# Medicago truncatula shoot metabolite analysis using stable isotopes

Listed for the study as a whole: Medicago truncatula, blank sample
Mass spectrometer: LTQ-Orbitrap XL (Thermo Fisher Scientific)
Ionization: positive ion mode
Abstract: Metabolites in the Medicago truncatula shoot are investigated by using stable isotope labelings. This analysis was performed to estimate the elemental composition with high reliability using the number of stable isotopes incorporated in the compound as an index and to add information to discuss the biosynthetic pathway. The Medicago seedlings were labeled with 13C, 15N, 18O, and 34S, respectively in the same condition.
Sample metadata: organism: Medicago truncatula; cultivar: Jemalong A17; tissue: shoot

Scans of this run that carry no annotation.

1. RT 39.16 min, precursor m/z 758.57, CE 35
peak_mz | 599.47 | 600.56 | 601.53 | 711.23 | 712.22 | 740.42
norm. int. | 100 | 43 | 9 | 5 | 4 | 3

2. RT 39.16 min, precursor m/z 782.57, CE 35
peak_mz | 462.45 | 502.51 | 515.60 | 520.42 | 525.04 | 578.87 | 597.77 | 598.56 | 599.70 | 621.51 | 641.79 | 683.46 | 700.58 | 721.29 | 722.35 | 723.47 | 746.74 | 764.37
norm. int. | 2 | 16 | 3 | 14 | 3 | 3 | 8 | 11 | 6 | 3 | 3 | 5 | 3 | 15 | 100 | 51 | 2 | 4

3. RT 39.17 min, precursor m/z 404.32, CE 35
peak_mz | 323.38 | 341.19 | 359.10
norm. int. | 4 | 100 | 20

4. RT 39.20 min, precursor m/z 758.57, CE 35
peak_mz | 599.50 | 600.53 | 601.56 | 711.34 | 713.15
norm. int. | 100 | 36 | 10 | 6 | 2

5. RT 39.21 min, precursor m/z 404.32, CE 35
peak_mz | 323.31 | 341.27 | 358.45 | 359.13
norm. int. | 4 | 100 | 2 | 19

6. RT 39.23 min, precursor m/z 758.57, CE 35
peak_mz | 599.51 | 600.55 | 601.60 | 711.40 | 712.25 | 713.22
norm. int. | 100 | 39 | 7 | 5 | 3 | 3

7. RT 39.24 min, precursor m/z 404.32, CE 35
peak_mz | 323.37 | 341.28 | 359.07
norm. int. | 4 | 100 | 22

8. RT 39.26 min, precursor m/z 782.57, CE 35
peak_mz | 481.55 | 502.23 | 503.49 | 520.34 | 521.42 | 553.67 | 559.47 | 586.65 | 607.46 | 621.31 | 671.52 | 681.39 | 723.64 | 724.60 | 739.74 | 747.20 | 765.57 | 766.74
norm. int. | 31 | 100 | 46 | 59 | 25 | 16 | 18 | 34 | 19 | 24 | 40 | 15 | 55 | 57 | 30 | 16 | 22 | 18

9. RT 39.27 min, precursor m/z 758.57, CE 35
peak_mz | 599.47 | 600.55 | 601.55 | 695.55 | 711.24 | 712.35 | 713.36
norm. int. | 100 | 38 | 7 | 2 | 5 | 2 | 3

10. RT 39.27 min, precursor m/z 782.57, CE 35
peak_mz | 467.51 | 482.46 | 502.40 | 520.34 | 547.46 | 565.55 | 576.00 | 584.71 | 597.35 | 598.58 | 599.61 | 606.91 | 718.08 | 721.82 | 722.50 | 723.42 | 736.95 | 739.61
norm. int. | 3 | 5 | 27 | 14 | 4 | 5 | 6 | 9 | 5 | 21 | 13 | 3 | 3 | 30 | 100 | 52 | 4 | 5

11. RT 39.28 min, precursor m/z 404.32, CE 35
peak_mz | 323.31 | 341.30 | 358.53 | 359.17
norm. int. | 3 | 100 | 4 | 18

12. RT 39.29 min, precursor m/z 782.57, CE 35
peak_mz | 283.10 | 371.41 | 467.55 | 502.49 | 503.30 | 509.38 | 520.59 | 521.57 | 600.42 | 611.62 | 653.41 | 667.41 | 685.69 | 702.15 | 715.13 | 721.53 | 723.11 | 724.46
norm. int. | 32 | 31 | 30 | 81 | 60 | 53 | 47 | 71 | 65 | 27 | 34 | 25 | 44 | 32 | 52 | 28 | 100 | 96

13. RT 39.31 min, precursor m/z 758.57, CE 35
peak_mz | 599.49 | 600.50 | 601.56 | 711.26 | 712.24 | 713.38
norm. int. | 100 | 45 | 9 | 5 | 4 | 5

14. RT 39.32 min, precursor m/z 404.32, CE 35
peak_mz | 323.33 | 341.30 | 358.56 | 359.22
norm. int. | 4 | 100 | 3 | 20

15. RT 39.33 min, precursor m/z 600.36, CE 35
peak_mz | 206.05 | 221.21 | 262.14 | 263.33 | 280.13 | 319.33 | 324.30 | 325.06 | 337.37 | 382.33 | 441.37 | 507.41 | 508.40 | 512.24 | 525.41 | 563.54 | 581.49 | 582.38
norm. int. | 9 | 18 | 26 | 9 | 11 | 9 | 15 | 100 | 8 | 7 | 12 | 85 | 39 | 26 | 8 | 13 | 32 | 21

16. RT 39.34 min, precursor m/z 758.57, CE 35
peak_mz | 599.48 | 600.52 | 601.56 | 711.13 | 712.12 | 713.26
norm. int. | 100 | 41 | 8 | 4 | 3 | 2

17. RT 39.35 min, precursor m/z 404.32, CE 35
peak_mz | 323.36 | 341.26 | 359.01
norm. int. | 4 | 100 | 23

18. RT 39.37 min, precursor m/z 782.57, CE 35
peak_mz | 260.43 | 502.47 | 503.62 | 520.50 | 521.58 | 578.13 | 585.81 | 586.86 | 593.44 | 600.42 | 611.67 | 646.31 | 697.87 | 714.91 | 723.46 | 724.42 | 765.88 | 766.85
norm. int. | 19 | 100 | 40 | 27 | 86 | 35 | 26 | 22 | 21 | 60 | 20 | 27 | 20 | 17 | 84 | 70 | 29 | 17

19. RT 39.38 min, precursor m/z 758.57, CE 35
peak_mz | 599.50 | 600.57 | 601.63 | 711.32 | 712.58
norm. int. | 100 | 44 | 10 | 4 | 4

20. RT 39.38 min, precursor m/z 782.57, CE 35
peak_mz | 502.53 | 520.25 | 598.50 | 599.53 | 700.63 | 722.42 | 723.39 | 735.27 | 750.71 | 764.75
norm. int. | 16 | 9 | 20 | 9 | 3 | 100 | 32 | 3 | 3 | 4

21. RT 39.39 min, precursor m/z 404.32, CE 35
peak_mz | 323.28 | 341.27 | 358.63 | 359.24
norm. int. | 4 | 100 | 5 | 17

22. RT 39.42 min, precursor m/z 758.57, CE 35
peak_mz | 599.50 | 600.53 | 601.60 | 711.22 | 712.26 | 713.28
norm. int. | 100 | 41 | 11 | 3 | 5 | 2

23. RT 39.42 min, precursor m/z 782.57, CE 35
peak_mz | 502.47 | 520.41 | 585.76 | 598.49 | 599.54 | 624.82 | 697.29 | 721.81 | 722.52 | 723.55 | 736.06 | 763.97 | 765.67
norm. int. | 17 | 11 | 2 | 12 | 9 | 2 | 2 | 21 | 100 | 39 | 10 | 3 | 4

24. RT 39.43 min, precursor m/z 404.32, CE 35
peak_mz | 323.39 | 341.26 | 358.56 | 359.17
norm. int. | 4 | 100 | 3 | 19

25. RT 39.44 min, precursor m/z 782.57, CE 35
peak_mz | 255.39 | 300.14 | 389.47 | 468.71 | 482.46 | 502.55 | 503.58 | 520.57 | 521.32 | 527.43 | 566.05 | 578.72 | 656.85 | 671.58 | 685.55 | 724.05 | 724.67 | 765.40
norm. int. | 21 | 23 | 24 | 26 | 24 | 44 | 60 | 100 | 27 | 22 | 28 | 25 | 24 | 23 | 26 | 85 | 35 | 43

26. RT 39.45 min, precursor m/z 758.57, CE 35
peak_mz | 599.49 | 600.53 | 601.56 | 711.16 | 712.30 | 713.22
norm. int. | 100 | 39 | 8 | 6 | 3 | 3

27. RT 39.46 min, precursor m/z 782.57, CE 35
peak_mz | 471.32 | 502.55 | 505.28 | 520.37 | 576.67 | 584.83 | 598.46 | 599.45 | 606.55 | 641.62 | 684.97 | 695.14 | 700.89 | 701.63 | 719.57 | 721.71 | 722.36 | 723.54
norm. int. | 3 | 14 | 3 | 16 | 2 | 5 | 19 | 6 | 4 | 5 | 2 | 2 | 4 | 5 | 2 | 22 | 100 | 31

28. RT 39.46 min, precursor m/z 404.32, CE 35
peak_mz | 284.32 | 323.34 | 341.26 | 358.49 | 359.20
norm. int. | 3 | 4 | 100 | 5 | 18

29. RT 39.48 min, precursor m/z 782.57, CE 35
peak_mz | 397.71 | 502.35 | 503.18 | 503.80 | 520.68 | 521.48 | 563.38 | 586.25 | 600.67 | 629.47 | 639.48 | 695.36 | 699.26 | 722.67 | 723.59 | 724.44 | 738.18 | 765.34
norm. int. | 25 | 93 | 94 | 27 | 50 | 48 | 40 | 38 | 45 | 33 | 27 | 27 | 26 | 48 | 69 | 100 | 26 | 77

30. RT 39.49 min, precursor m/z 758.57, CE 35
peak_mz | 599.49 | 600.59 | 601.67 | 711.27 | 712.37 | 713.46
norm. int. | 100 | 51 | 9 | 6 | 4 | 2

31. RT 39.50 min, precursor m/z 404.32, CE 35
peak_mz | 284.43 | 323.39 | 341.27 | 358.34 | 359.16
norm. int. | 3 | 4 | 100 | 3 | 18

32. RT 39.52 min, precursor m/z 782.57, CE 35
peak_mz | 433.42 | 453.30 | 502.54 | 503.41 | 520.49 | 521.43 | 586.05 | 599.95 | 608.62 | 611.44 | 665.64 | 671.89 | 695.51 | 698.30 | 722.37 | 723.46 | 724.53 | 765.56
norm. int. | 21 | 19 | 60 | 73 | 28 | 75 | 20 | 16 | 18 | 24 | 19 | 15 | 24 | 22 | 43 | 100 | 58 | 49

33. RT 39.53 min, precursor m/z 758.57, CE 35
peak_mz | 599.51 | 600.55 | 601.57 | 615.60 | 711.21 | 713.29
norm. int. | 100 | 49 | 11 | 4 | 5 | 4

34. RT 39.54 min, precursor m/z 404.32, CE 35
peak_mz | 323.37 | 341.29 | 359.00
norm. int. | 4 | 100 | 22

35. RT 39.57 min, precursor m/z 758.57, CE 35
peak_mz | 599.49 | 600.49 | 601.55 | 615.73 | 711.35
norm. int. | 100 | 44 | 9 | 3 | 6

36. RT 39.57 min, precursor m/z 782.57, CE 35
peak_mz | 482.45 | 502.48 | 518.14 | 520.24 | 584.73 | 597.86 | 598.62 | 599.56 | 658.81 | 700.85 | 721.45 | 722.51 | 723.52 | 735.66 | 736.61 | 738.69 | 763.78
norm. int. | 2 | 28 | 2 | 6 | 3 | 4 | 11 | 7 | 2 | 2 | 12 | 100 | 22 | 2 | 2 | 3 | 3

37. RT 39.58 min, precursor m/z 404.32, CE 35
peak_mz | 323.24 | 341.25 | 358.40 | 359.18
norm. int. | 4 | 100 | 3 | 19

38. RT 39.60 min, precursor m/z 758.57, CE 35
peak_mz | 599.51 | 600.55 | 601.48 | 711.22 | 712.16 | 713.15
norm. int. | 100 | 37 | 9 | 3 | 3 | 2

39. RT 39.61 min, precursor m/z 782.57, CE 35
peak_mz | 301.78 | 502.52 | 520.57 | 565.93 | 597.68 | 598.54 | 599.80 | 605.05 | 625.56 | 652.86 | 718.90 | 721.31 | 722.49 | 723.52 | 737.55
norm. int. | 3 | 12 | 3 | 3 | 6 | 4 | 3 | 2 | 4 | 2 | 4 | 4 | 100 | 27 | 6

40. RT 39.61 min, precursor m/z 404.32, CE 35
peak_mz | 323.28 | 341.28 | 358.46 | 359.19
norm. int. | 4 | 100 | 3 | 20

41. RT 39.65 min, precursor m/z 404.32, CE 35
peak_mz | 323.35 | 341.26 | 358.45 | 359.20
norm. int. | 4 | 100 | 3 | 20

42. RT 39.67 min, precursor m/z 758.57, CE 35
peak_mz | 599.54 | 600.54 | 601.60 | 711.22 | 712.04
norm. int. | 100 | 39 | 10 | 4 | 3

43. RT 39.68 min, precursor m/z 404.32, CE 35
peak_mz | 323.28 | 341.26 | 358.50 | 359.16
norm. int. | 4 | 100 | 4 | 19

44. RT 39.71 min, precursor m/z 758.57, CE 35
peak_mz | 599.52 | 600.54 | 601.56 | 711.22 | 712.02 | 713.13
norm. int. | 100 | 36 | 8 | 3 | 3 | 4

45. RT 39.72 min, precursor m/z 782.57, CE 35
peak_mz | 429.53 | 502.54 | 520.29 | 525.23 | 565.60 | 597.48 | 598.55 | 599.59 | 639.66 | 697.02 | 718.10 | 721.42 | 722.42 | 723.52 | 735.81 | 738.58 | 763.66
norm. int. | 3 | 15 | 8 | 2 | 3 | 4 | 16 | 4 | 2 | 5 | 3 | 7 | 100 | 30 | 4 | 3 | 4

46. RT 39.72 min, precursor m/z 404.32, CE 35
peak_mz | 323.31 | 341.23 | 359.06
norm. int. | 4 | 100 | 22

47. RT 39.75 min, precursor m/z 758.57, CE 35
peak_mz | 599.49 | 600.49 | 601.61 | 711.28 | 712.18 | 713.20
norm. int. | 100 | 46 | 7 | 5 | 2 | 3

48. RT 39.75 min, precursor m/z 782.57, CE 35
peak_mz | 394.16 | 468.71 | 478.55 | 500.35 | 502.55 | 520.12 | 521.01 | 525.51 | 528.20 | 598.02 | 598.65 | 599.50 | 683.65 | 721.92 | 722.60 | 723.59 | 729.55 | 736.09
norm. int. | 2 | 2 | 3 | 2 | 21 | 12 | 5 | 3 | 2 | 6 | 24 | 9 | 3 | 41 | 100 | 31 | 4 | 14

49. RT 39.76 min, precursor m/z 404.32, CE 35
peak_mz | 323.36 | 341.27 | 359.09
norm. int. | 4 | 100 | 23

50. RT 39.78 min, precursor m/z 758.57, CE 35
peak_mz | 599.46 | 600.48 | 601.51 | 711.27 | 712.13 | 713.22
norm. int. | 100 | 43 | 8 | 4 | 3 | 3

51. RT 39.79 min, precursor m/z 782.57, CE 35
peak_mz | 500.38 | 502.33 | 520.49 | 576.72 | 585.65 | 597.56 | 598.63 | 599.66 | 721.44 | 722.42 | 723.37 | 736.10 | 750.44 | 764.28
norm. int. | 3 | 21 | 6 | 2 | 4 | 4 | 16 | 4 | 11 | 100 | 18 | 4 | 2 | 3

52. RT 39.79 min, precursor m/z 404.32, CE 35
peak_mz | 323.27 | 341.31 | 358.44 | 359.18
norm. int. | 4 | 100 | 3 | 19

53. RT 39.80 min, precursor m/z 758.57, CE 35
peak_mz | 478.41 | 479.55 | 496.50 | 502.67 | 520.45 | 599.47 | 600.47 | 601.51 | 602.60 | 605.91 | 615.85 | 646.45 | 660.64 | 667.97 | 677.21 | 686.65 | 695.35 | 713.38
norm. int. | 9 | 3 | 10 | 7 | 3 | 10 | 24 | 100 | 6 | 3 | 4 | 4 | 3 | 3 | 6 | 3 | 4 | 6

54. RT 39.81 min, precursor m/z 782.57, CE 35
peak_mz | 281.18 | 407.66 | 502.50 | 503.49 | 519.95 | 520.84 | 597.57 | 607.56 | 627.53 | 652.91 | 653.80 | 682.05 | 683.49 | 723.41 | 724.41 | 737.21 | 739.53 | 765.13
norm. int. | 21 | 17 | 82 | 54 | 17 | 36 | 26 | 17 | 30 | 19 | 21 | 23 | 27 | 100 | 60 | 28 | 19 | 22

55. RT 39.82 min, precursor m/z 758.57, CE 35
peak_mz | 599.51 | 600.52 | 601.54 | 711.55 | 712.76
norm. int. | 100 | 37 | 7 | 7 | 3

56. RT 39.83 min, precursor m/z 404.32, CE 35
peak_mz | 323.31 | 341.30 | 358.48 | 359.20
norm. int. | 4 | 100 | 5 | 18

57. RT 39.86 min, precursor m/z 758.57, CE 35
peak_mz | 599.49 | 600.52 | 601.65 | 711.21 | 712.36 | 713.22
norm. int. | 100 | 43 | 7 | 6 | 4 | 4

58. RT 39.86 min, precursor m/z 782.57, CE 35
peak_mz | 437.42 | 502.37 | 503.47 | 520.52 | 525.48 | 527.52 | 578.60 | 590.09 | 598.55 | 599.63 | 719.49 | 721.43 | 722.48 | 723.50 | 736.70
norm. int. | 2 | 19 | 2 | 12 | 2 | 2 | 3 | 3 | 13 | 9 | 3 | 13 | 100 | 36 | 2

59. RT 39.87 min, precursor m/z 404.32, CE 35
peak_mz | 323.37 | 341.25 | 358.29 | 359.17
norm. int. | 4 | 100 | 2 | 20

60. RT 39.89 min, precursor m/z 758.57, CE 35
peak_mz | 599.52 | 600.56 | 601.58 | 711.27 | 712.25
norm. int. | 100 | 42 | 9 | 2 | 3
